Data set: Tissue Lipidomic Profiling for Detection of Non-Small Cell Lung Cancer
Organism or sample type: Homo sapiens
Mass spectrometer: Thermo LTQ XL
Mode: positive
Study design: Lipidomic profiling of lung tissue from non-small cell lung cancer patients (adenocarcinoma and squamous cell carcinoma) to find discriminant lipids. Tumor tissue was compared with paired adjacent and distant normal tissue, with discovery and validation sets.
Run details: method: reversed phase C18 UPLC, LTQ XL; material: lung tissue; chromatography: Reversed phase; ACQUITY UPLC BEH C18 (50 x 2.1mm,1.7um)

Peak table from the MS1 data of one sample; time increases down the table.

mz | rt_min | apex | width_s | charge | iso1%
64.0152 | 13.38 | 2.5e5 | 8 | - | -
102.1273 | 13.40 | 4.4e5 | 4 | - | -
102.0910 | 13.40 | 2.5e5 | 4 | - | -
121.1220 | 13.42 | 3.6e5 | 10 | - | -
102.1273 | 13.44 | 4.8e5 | 7 | - | -
102.0909 | 13.44 | 2.8e5 | 14 | - | -
102.1273 | 13.47 | 4.3e5 | 4 | - | -
123.0914 | 13.49 | 3.1e5 | 17 | - | -
64.0152 | 13.49 | 2.8e5 | 8 | - | -
102.0910 | 13.49 | 2.6e5 | 12 | - | -
102.1273 | 13.53 | 4.5e5 | 4 | - | -
64.0152 | 13.53 | 2.6e5 | 4 | - | -
102.1273 | 13.56 | 4.8e5 | 4 | - | -
84.0802 | 13.60 | 4.2e5 | 11 | - | -
64.0152 | 13.63 | 2.8e5 | 10 | - | -
102.1273 | 13.65 | 4.5e5 | 4 | - | -
102.0910 | 13.65 | 2.5e5 | 7 | - | -
84.0802 | 13.68 | 4.4e5 | 7 | - | -
121.1220 | 13.68 | 3.6e5 | 17 | - | -
64.0152 | 13.68 | 2.7e5 | 13 | - | -
102.1273 | 13.72 | 4.9e5 | 7 | - | -
84.0802 | 13.72 | 4.3e5 | 4 | - | -
84.0803 | 13.76 | 4.4e5 | 4 | - | -
121.1220 | 13.77 | 4.1e5 | 8 | - | -
103.1112 | 13.77 | 9.8e4 | 12 | - | -
84.0802 | 13.79 | 4.7e5 | 5 | - | -
123.0914 | 13.79 | 2.9e5 | 10 | - | -
102.0909 | 13.79 | 2.8e5 | 3 | - | -
121.1221 | 13.81 | 3.5e5 | 4 | - | -
102.1273 | 13.84 | 4.4e5 | 4 | - | -
121.1220 | 13.84 | 4.0e5 | 4 | - | -
64.0152 | 13.84 | 2.7e5 | 4 | - | -
64.0152 | 13.89 | 2.3e5 | 10 | - | -
752.5597 | 14.00 | 2.2e5 | 9 | 1 | 21
121.1220 | 14.01 | 5.1e5 | 4 | - | -
123.0914 | 14.01 | 2.7e5 | 15 | - | -
64.0152 | 14.01 | 2.0e5 | 5 | - | -
102.1272 | 14.03 | 4.7e5 | 4 | - | -
102.0909 | 14.03 | 3.4e5 | 22 | - | -
61.0642 | 14.03 | 1.2e5 | 9 | - | -
385.3511 | 14.05 | 3.0e5 | 26 | - | -
59.0598 | 14.05 | 9.6e4 | 8 | - | -
84.0802 | 14.07 | 5.7e5 | 4 | - | -
102.1273 | 14.10 | 4.9e5 | 4 | - | -
406.3297 | 14.10 | 3.1e5 | 56 | 1 | 7
123.0914 | 14.10 | 2.7e5 | 5 | - | -
64.0152 | 14.10 | 2.3e5 | 4 | - | -
61.0642 | 14.12 | 1.1e5 | 4 | - | -
121.1220 | 14.13 | 5.6e5 | 9 | - | -
84.0802 | 14.13 | 5.4e5 | 6 | - | -
102.1272 | 14.13 | 4.7e5 | 3 | - | -
64.0152 | 14.13 | 2.2e5 | 18 | - | -
84.0802 | 14.17 | 5.3e5 | 6 | - | -
102.1273 | 14.17 | 4.5e5 | 5 | - | -
84.0803 | 14.18 | 5.6e5 | 4 | - | -
102.1273 | 14.22 | 4.5e5 | 4 | - | -
102.0909 | 14.22 | 4.4e5 | 12 | - | -
762.6023 | 14.23 | 8.2e5 | 8 | 1 | 37
566.5507 | 14.23 | 6.2e5 | 9 | 1 | 25
123.0913 | 14.23 | 2.6e5 | 10 | - | -
121.1220 | 14.25 | 7.1e5 | 10 | - | -
102.1272 | 14.25 | 4.6e5 | 6 | - | -
61.0642 | 14.25 | 2.1e5 | 8 | - | -
59.0598 | 14.26 | 3.7e5 | 9 | - | -
84.0802 | 14.28 | 6.6e5 | 11 | - | -
87.6254 | 14.28 | 1.9e5 | 7 | - | -
788.6177 | 14.31 | 3.4e6 | 10 | 1 | 47
61.0641 | 14.31 | 2.3e5 | 3 | 1 | 2
121.1219 | 14.33 | 7.6e5 | 5 | - | -
102.0908 | 14.33 | 4.6e5 | 8 | - | -
59.0598 | 14.33 | 3.1e5 | 8 | 1 | 2
78.0907 | 14.33 | 9.6e4 | 12 | - | -
123.0913 | 14.34 | 2.1e5 | 9 | - | -
59.0597 | 14.36 | 3.9e5 | 9 | 1 | 2
61.0642 | 14.36 | 2.5e5 | 18 | 1 | 2
121.1219 | 14.37 | 8.1e5 | 8 | - | -
102.0909 | 14.41 | 4.4e5 | 12 | - | -
103.1112 | 14.41 | 2.2e5 | 17 | - | -
64.0152 | 14.41 | 2.0e5 | 7 | - | -
84.0802 | 14.44 | 6.6e5 | 3 | - | -
102.1272 | 14.45 | 5.0e5 | 12 | - | -
84.0802 | 14.47 | 6.5e5 | 3 | - | -
102.1273 | 14.49 | 4.9e5 | 5 | - | -
565.5662 | 14.52 | 2.8e5 | 7 | 1 | 15
64.0152 | 14.52 | 2.1e5 | 5 | 1 | 1
102.1273 | 14.54 | 5.0e5 | 7 | - | -
121.1220 | 14.57 | 8.2e5 | 10 | - | -
84.0802 | 14.57 | 6.7e5 | 14 | - | -
102.0910 | 14.59 | 3.8e5 | 7 | - | -
61.0642 | 14.59 | 1.6e5 | 4 | - | -
64.0152 | 14.62 | 2.3e5 | 6 | - | -
102.0909 | 14.64 | 4.0e5 | 8 | - | -
123.0913 | 14.64 | 2.5e5 | 16 | - | -
102.1273 | 14.67 | 5.3e5 | 8 | - | -
64.0152 | 14.67 | 2.5e5 | 4 | - | -
59.0598 | 14.67 | 1.1e5 | 5 | - | -
102.0909 | 14.68 | 4.2e5 | 9 | - | -
103.1112 | 14.68 | 2.4e5 | 5 | - | -
61.0642 | 14.68 | 2.0e5 | 10 | 1 | 2
84.0803 | 14.70 | 6.3e5 | 4 | - | -
102.1273 | 14.72 | 4.9e5 | 6 | - | -
121.1221 | 14.75 | 8.0e5 | 5 | - | -
84.0802 | 14.75 | 6.6e5 | 8 | - | -
103.1112 | 14.75 | 2.3e5 | 8 | - | -
121.1220 | 14.79 | 8.9e5 | 4 | - | -
591.4948 | 14.79 | 1.1e5 | 6 | 1 | 19
586.5395 | 14.79 | 9.5e4 | 6 | 1 | 12
102.1273 | 14.80 | 5.0e5 | 5 | - | -
84.0802 | 14.82 | 6.5e5 | 4 | - | -
102.1272 | 14.83 | 5.2e5 | 4 | - | -
64.0152 | 14.83 | 3.2e5 | 5 | - | -
612.5560 | 14.83 | 2.6e5 | 6 | 1 | 18
103.1112 | 14.83 | 2.5e5 | 8 | - | -
84.0802 | 14.85 | 6.7e5 | 5 | - | -
121.1219 | 14.87 | 9.1e5 | 5 | - | -
102.1273 | 14.87 | 5.1e5 | 4 | - | -
103.1113 | 14.87 | 2.6e5 | 6 | - | -
102.0910 | 14.88 | 4.0e5 | 5 | 1 | 3
64.0153 | 14.88 | 2.7e5 | 7 | - | -
61.0642 | 14.88 | 1.5e5 | 5 | - | -
84.0802 | 14.92 | 6.9e5 | 9 | - | -
102.0909 | 14.92 | 4.2e5 | 17 | 1 | 3
121.1221 | 14.93 | 8.8e5 | 4 | - | -
102.1274 | 14.93 | 4.7e5 | 4 | - | -
103.1113 | 14.93 | 2.5e5 | 5 | - | -
102.1273 | 14.97 | 5.1e5 | 4 | - | -
813.6855 | 14.97 | 3.1e5 | 5 | 1 | 29
102.0909 | 14.98 | 4.0e5 | 9 | - | -
103.1113 | 14.98 | 2.6e5 | 7 | - | -
84.0802 | 15.00 | 6.9e5 | 6 | - | -
121.1220 | 15.02 | 9.7e5 | 8 | - | -
103.1112 | 15.02 | 2.4e5 | 6 | - | -
102.1273 | 15.03 | 5.0e5 | 5 | 1 | 0
64.0152 | 15.05 | 2.0e5 | 4 | - | -
102.1273 | 15.07 | 5.1e5 | 4 | 1 | 0
103.1113 | 15.07 | 2.7e5 | 5 | - | -
646.6130 | 15.07 | 2.0e5 | 6 | 1 | 18
102.0910 | 15.08 | 4.0e5 | 6 | - | -
123.0913 | 15.10 | 2.5e5 | 18 | - | -
84.0802 | 15.12 | 7.0e5 | 8 | - | -
102.1273 | 15.12 | 5.6e5 | 9 | - | -
102.0909 | 15.13 | 4.2e5 | 6 | - | -
103.1112 | 15.13 | 2.9e5 | 8 | - | -
123.0913 | 15.15 | 2.4e5 | 18 | - | -
647.4592 | 15.17 | 3.4e5 | 6 | 1 | 21
61.0642 | 15.17 | 1.8e5 | 16 | - | -
84.0802 | 15.20 | 7.0e5 | 13 | - | -
123.0914 | 15.22 | 2.2e5 | 8 | - | -
121.1220 | 15.23 | 1.0e6 | 6 | - | -
102.0910 | 15.23 | 4.1e5 | 4 | - | -
103.1113 | 15.23 | 2.8e5 | 5 | - | -
61.0643 | 15.25 | 1.5e5 | 4 | - | -
64.0153 | 15.28 | 2.4e5 | 6 | - | -
121.1220 | 15.30 | 1.0e6 | 17 | - | -
102.0909 | 15.30 | 4.0e5 | 7 | - | -
406.3296 | 15.32 | 2.0e5 | 19 | - | -
121.1221 | 15.34 | 9.7e5 | 4 | - | -
64.0152 | 15.34 | 2.6e5 | 5 | - | -
102.1272 | 15.39 | 5.2e5 | 7 | - | -
614.5719 | 15.39 | 3.1e5 | 6 | 1 | 17
103.1112 | 15.39 | 3.0e5 | 7 | - | -
64.0152 | 15.39 | 2.8e5 | 7 | - | -
619.5267 | 15.39 | 1.8e5 | 7 | 1 | 18
121.1220 | 15.42 | 1.1e6 | 7 | - | -
102.1273 | 15.42 | 5.4e5 | 4 | - | -
61.0642 | 15.44 | 1.9e5 | 9 | - | -
84.0802 | 15.45 | 7.1e5 | 7 | - | -
64.0152 | 15.47 | 2.7e5 | 8 | - | -
648.6297 | 15.54 | 1.4e6 | 8 | 1 | 44
121.1220 | 15.54 | 1.1e6 | 5 | - | -
84.0802 | 15.54 | 7.1e5 | 4 | 1 | 4
64.0152 | 15.54 | 2.2e5 | 4 | - | -
670.6104 | 15.54 | 1.9e5 | 8 | 1 | 24
102.1273 | 15.55 | 5.8e5 | 10 | - | -
59.0597 | 15.55 | 1.3e5 | 12 | - | -
121.1219 | 15.57 | 1.2e6 | 7 | - | -
84.0802 | 15.57 | 7.8e5 | 9 | 1 | 4
102.0909 | 15.57 | 4.7e5 | 12 | - | -
61.0642 | 15.57 | 2.6e5 | 8 | 1 | 2
64.0152 | 15.57 | 2.2e5 | 5 | - | -
622.6129 | 15.58 | 2.6e5 | 6 | 1 | 19
59.0597 | 15.58 | 1.1e5 | 4 | - | -
102.1272 | 15.62 | 6.1e5 | 7 | - | -
103.1113 | 15.63 | 3.2e5 | 7 | - | -
64.0152 | 15.65 | 2.2e5 | 5 | - | -
84.0803 | 15.68 | 6.8e5 | 6 | - | -
123.0913 | 15.68 | 2.2e5 | 12 | - | -
64.0152 | 15.68 | 2.2e5 | 4 | - | -
121.1220 | 15.70 | 1.1e6 | 7 | - | -
102.0910 | 15.70 | 3.9e5 | 6 | - | -
103.1113 | 15.70 | 3.2e5 | 6 | - | -
102.1273 | 15.73 | 5.8e5 | 8 | - | -
84.0802 | 15.75 | 6.4e5 | 3 | - | -
102.1273 | 15.77 | 5.6e5 | 4 | - | -
103.1112 | 15.77 | 3.0e5 | 4 | - | -
121.1221 | 15.79 | 1.1e6 | 7 | - | -
102.0910 | 15.79 | 3.6e5 | 3 | 1 | 3
64.0152 | 15.79 | 2.0e5 | 5 | - | -
102.0910 | 15.82 | 3.8e5 | 4 | 1 | 3
102.1273 | 15.84 | 6.3e5 | 14 | - | -
103.1113 | 15.84 | 3.3e5 | 4 | - | -
64.0152 | 15.84 | 2.3e5 | 5 | - | -
84.0802 | 15.85 | 6.7e5 | 9 | - | -
103.1113 | 15.87 | 3.3e5 | 7 | - | -
64.0152 | 15.89 | 2.5e5 | 13 | - | -
61.0642 | 15.89 | 1.5e5 | 12 | - | -
121.1220 | 15.91 | 1.2e6 | 13 | - | -
123.0914 | 15.91 | 2.2e5 | 9 | - | -
406.3297 | 15.91 | 2.0e5 | 75 | - | -
102.1273 | 15.92 | 5.3e5 | 6 | - | -
123.0914 | 15.96 | 2.0e5 | 5 | - | -
102.0910 | 15.99 | 3.9e5 | 12 | - | -
64.0152 | 15.99 | 2.2e5 | 5 | - | -
121.1221 | 16.01 | 1.2e6 | 4 | - | -
61.0642 | 16.01 | 1.6e5 | 8 | - | -
84.0802 | 16.03 | 6.7e5 | 7 | 1 | 4
102.1273 | 16.03 | 5.7e5 | 3 | - | -
650.6452 | 16.03 | 3.5e5 | 6 | 1 | 21
64.0152 | 16.03 | 2.1e5 | 4 | - | -
123.0913 | 16.03 | 2.1e5 | 8 | - | -
102.1273 | 16.06 | 5.9e5 | 6 | - | -
102.0910 | 16.06 | 3.8e5 | 10 | - | -
61.0642 | 16.08 | 1.3e5 | 7 | - | -
84.0802 | 16.09 | 6.4e5 | 3 | - | -
121.1221 | 16.11 | 1.1e6 | 6 | - | -
123.0913 | 16.11 | 2.1e5 | 5 | - | -
84.0802 | 16.13 | 6.1e5 | 3 | - | -
103.1113 | 16.13 | 3.5e5 | 13 | - | -
61.0642 | 16.15 | 1.5e5 | 16 | - | -
121.1220 | 16.16 | 1.2e6 | 10 | - | -
84.0802 | 16.16 | 6.6e5 | 8 | - | -
102.1273 | 16.16 | 5.8e5 | 4 | - | -
102.0911 | 16.16 | 3.9e5 | 4 | - | -
103.1113 | 16.16 | 3.4e5 | 5 | - | -
64.0152 | 16.16 | 2.0e5 | 10 | - | -
84.0802 | 16.18 | 6.2e5 | 3 | - | -
123.0914 | 16.18 | 2.2e5 | 21 | - | -
102.1273 | 16.20 | 6.0e5 | 7 | - | -
123.0915 | 16.21 | 2.1e5 | 5 | - | -
103.1113 | 16.23 | 3.3e5 | 4 | 1 | 5
103.1113 | 16.27 | 3.6e5 | 13 | 1 | 4
121.1221 | 16.28 | 1.2e6 | 6 | - | -
84.0802 | 16.28 | 5.9e5 | 6 | - | -
102.1274 | 16.28 | 5.7e5 | 4 | - | -
102.0910 | 16.28 | 3.6e5 | 8 | 1 | 1
158.9639 | 16.28 | 1.2e5 | 29 | - | -
102.1273 | 16.32 | 5.6e5 | 5 | - | -
103.1113 | 16.32 | 3.6e5 | 6 | - | -
121.1220 | 16.35 | 1.2e6 | 6 | - | -
84.0802 | 16.35 | 6.1e5 | 5 | - | -
61.0643 | 16.35 | 1.2e5 | 4 | - | -
102.0910 | 16.37 | 3.7e5 | 3 | - | -
103.1112 | 16.39 | 3.6e5 | 5 | - | -
121.1220 | 16.42 | 1.3e6 | 6 | - | -
121.1220 | 16.44 | 1.3e6 | 12 | - | -
84.0802 | 16.44 | 6.8e5 | 7 | - | -
103.1113 | 16.44 | 3.9e5 | 4 | - | -
102.0910 | 16.46 | 4.0e5 | 4 | - | -
123.0914 | 16.46 | 2.2e5 | 7 | - | -
102.1274 | 16.49 | 5.7e5 | 7 | - | -
123.0914 | 16.49 | 2.0e5 | 5 | - | -
84.0802 | 16.53 | 6.4e5 | 6 | - | -
121.1220 | 16.54 | 1.3e6 | 8 | - | -
84.0803 | 16.54 | 6.9e5 | 4 | - | -
102.1273 | 16.54 | 6.1e5 | 6 | - | -
102.0910 | 16.54 | 3.8e5 | 4 | - | -
64.0152 | 16.54 | 2.1e5 | 22 | - | -
103.1113 | 16.56 | 3.9e5 | 10 | - | -
61.0642 | 16.56 | 1.7e5 | 7 | - | -
84.0802 | 16.58 | 6.6e5 | 4 | - | -
121.1220 | 16.61 | 1.3e6 | 3 | 1 | 5
84.0803 | 16.61 | 6.4e5 | 4 | - | -
102.1274 | 16.61 | 5.8e5 | 4 | - | -
64.0152 | 16.63 | 1.3e5 | 4 | - | -
84.0802 | 16.66 | 6.6e5 | 5 | - | -
102.1273 | 16.66 | 6.3e5 | 5 | - | -
102.0910 | 16.66 | 3.9e5 | 10 | - | -
103.1113 | 16.66 | 3.9e5 | 7 | - | -
64.0152 | 16.66 | 1.8e5 | 6 | - | -
103.1113 | 16.68 | 3.9e5 | 4 | - | -
84.0802 | 16.70 | 6.1e5 | 4 | - | -
121.1221 | 16.72 | 1.3e6 | 5 | 1 | 6
102.1273 | 16.73 | 5.7e5 | 4 | - | -
123.0914 | 16.75 | 1.9e5 | 6 | - | -
102.1273 | 16.77 | 6.0e5 | 7 | - | -
158.9639 | 16.77 | 1.3e5 | 19 | - | -
84.0802 | 16.78 | 6.9e5 | 6 | 1 | 3
64.0152 | 16.78 | 1.7e5 | 8 | - | -
121.1220 | 16.80 | 1.4e6 | 8 | - | -
103.1113 | 16.80 | 4.2e5 | 12 | - | -
102.0910 | 16.82 | 4.0e5 | 6 | - | -
61.0642 | 16.82 | 1.8e5 | 13 | - | -
121.1221 | 16.85 | 1.4e6 | 4 | - | -
84.0802 | 16.87 | 7.2e5 | 10 | - | -
102.0910 | 16.87 | 4.2e5 | 11 | - | -
102.1273 | 16.89 | 5.9e5 | 4 | - | -
102.1273 | 16.92 | 6.1e5 | 9 | - | -
103.1113 | 16.92 | 4.6e5 | 8 | - | -
102.1273 | 16.94 | 6.5e5 | 4 | - | -
123.0913 | 16.94 | 2.1e5 | 21 | - | -
102.0910 | 16.95 | 4.6e5 | 8 | - | -
84.0802 | 16.97 | 8.3e5 | 8 | - | -
102.1273 | 16.97 | 6.6e5 | 5 | - | -
61.0642 | 16.99 | 2.1e5 | 6 | - | -
121.1220 | 17.04 | 1.7e6 | 13 | - | -
102.0909 | 17.04 | 4.9e5 | 6 | - | -
61.0642 | 17.04 | 2.6e5 | 7 | - | -
84.0802 | 17.07 | 8.3e5 | 5 | - | -
102.0910 | 17.07 | 5.1e5 | 7 | - | -
103.1112 | 17.07 | 4.9e5 | 7 | 1 | 4
64.0152 | 17.07 | 1.7e5 | 4 | - | -
102.1273 | 17.09 | 6.2e5 | 4 | - | -
84.0802 | 17.10 | 8.2e5 | 9 | - | -
64.0152 | 17.10 | 2.0e5 | 8 | - | -
84.0802 | 17.15 | 8.0e5 | 6 | - | -
102.1273 | 17.15 | 6.3e5 | 10 | - | -
103.1112 | 17.15 | 4.9e5 | 4 | - | -
102.0910 | 17.15 | 4.8e5 | 7 | - | -
123.0913 | 17.15 | 2.0e5 | 8 | - | -
103.1113 | 17.20 | 4.6e5 | 4 | - | -
121.1220 | 17.22 | 1.7e6 | 4 | - | -
84.0802 | 17.23 | 9.1e5 | 7 | 1 | 4
103.1112 | 17.23 | 5.0e5 | 6 | - | -
61.0642 | 17.23 | 2.5e5 | 5 | - | -
103.1113 | 17.25 | 5.2e5 | 4 | - | -
121.1221 | 17.27 | 1.8e6 | 4 | - | -
102.1273 | 17.28 | 6.8e5 | 6 | - | -
102.0909 | 17.28 | 5.6e5 | 10 | - | -
64.0152 | 17.28 | 2.0e5 | 5 | - | -
78.0908 | 17.28 | 1.4e5 | 19 | - | -
103.1112 | 17.30 | 5.4e5 | 6 | - | -
874.7846 | 17.30 | 1.7e5 | 6 | 1 | 47
822.7539 | 17.30 | 1.1e5 | 7 | 1 | 41
121.1219 | 17.31 | 2.0e6 | 9 | - | -
102.0909 | 17.31 | 5.4e5 | 4 | - | -
61.0642 | 17.31 | 3.9e5 | 11 | - | -
848.7704 | 17.31 | 2.2e5 | 6 | 1 | 33
59.0597 | 17.31 | 1.2e5 | 10 | - | -
79.0747 | 17.31 | 1.1e5 | 8 | - | -
84.0802 | 17.33 | 9.2e5 | 11 | - | -
64.0152 | 17.33 | 2.0e5 | 5 | - | -
102.1273 | 17.35 | 6.9e5 | 5 | - | -
102.0909 | 17.35 | 5.9e5 | 14 | - | -
61.0642 | 17.35 | 3.7e5 | 4 | - | -
103.1112 | 17.36 | 5.4e5 | 7 | - | -
64.0152 | 17.36 | 2.1e5 | 8 | - | -
78.0908 | 17.36 | 1.4e5 | 14 | - | -
79.0748 | 17.39 | 1.1e5 | 12 | - | -
122.1252 | 17.39 | 1.1e5 | 11 | - | -
84.0802 | 17.44 | 9.1e5 | 5 | - | -
121.1220 | 17.46 | 1.9e6 | 10 | 1 | 6
103.1113 | 17.47 | 5.2e5 | 4 | - | -
59.0485 | 17.47 | 9.7e4 | 9 | - | -
84.0802 | 17.49 | 8.6e5 | 4 | - | -
121.1221 | 17.51 | 1.8e6 | 5 | - | -
102.1273 | 17.51 | 6.2e5 | 4 | - | -
123.0913 | 17.52 | 2.3e5 | 12 | - | -
84.0802 | 17.54 | 9.8e5 | 5 | - | -
103.1113 | 17.54 | 5.5e5 | 6 | - | -
61.0642 | 17.54 | 3.6e5 | 8 | - | -
59.0598 | 17.54 | 1.1e5 | 5 | - | -
850.7869 | 17.55 | 3.7e5 | 6 | 1 | 36
876.8018 | 17.55 | 3.2e5 | 7 | 1 | 36
64.0152 | 17.57 | 2.2e5 | 8 | - | -
78.0908 | 17.57 | 1.6e5 | 8 | - | -
79.0748 | 17.57 | 1.2e5 | 9 | - | -
121.1220 | 17.59 | 2.2e6 | 9 | - | -
102.1273 | 17.59 | 7.1e5 | 7 | - | -
102.0909 | 17.59 | 6.0e5 | 6 | - | -
103.1113 | 17.59 | 5.8e5 | 3 | - | -
61.0642 | 17.59 | 4.1e5 | 4 | 1 | 2
59.0485 | 17.59 | 1.0e5 | 8 | - | -
84.0802 | 17.60 | 9.6e5 | 6 | - | -
103.1112 | 17.62 | 5.7e5 | 3 | - | -
61.0642 | 17.62 | 4.1e5 | 7 | 1 | 2
123.0913 | 17.65 | 2.0e5 | 8 | - | -
64.0152 | 17.65 | 1.9e5 | 5 | - | -
121.1220 | 17.67 | 2.0e6 | 4 | 1 | 5
102.0909 | 17.67 | 5.2e5 | 6 | - | -
84.0802 | 17.68 | 8.7e5 | 3 | - | -
64.0152 | 17.68 | 1.9e5 | 15 | - | -
121.1220 | 17.70 | 2.0e6 | 6 | 1 | 5
102.1272 | 17.70 | 6.6e5 | 8 | - | -
84.0802 | 17.72 | 8.6e5 | 9 | - | -
61.0642 | 17.72 | 2.7e5 | 9 | - | -
158.9639 | 17.72 | 1.5e5 | 31 | - | -
121.1220 | 17.77 | 1.9e6 | 5 | - | -
84.0802 | 17.80 | 8.2e5 | 6 | - | -
103.1113 | 17.80 | 5.8e5 | 12 | - | -
102.0910 | 17.80 | 4.7e5 | 12 | - | -
61.0642 | 17.80 | 2.6e5 | 4 | - | -
121.1220 | 17.83 | 1.9e6 | 3 | 1 | 6
84.0802 | 17.83 | 7.6e5 | 4 | - | -
102.1273 | 17.83 | 6.7e5 | 12 | - | -
121.1220 | 17.86 | 2.0e6 | 6 | - | -
158.9639 | 17.86 | 1.5e5 | 7 | - | -
103.1113 | 17.88 | 5.8e5 | 6 | - | -
121.1221 | 17.93 | 1.8e6 | 4 | - | -
102.1273 | 17.93 | 6.6e5 | 6 | - | -
103.1113 | 17.93 | 5.7e5 | 7 | - | -
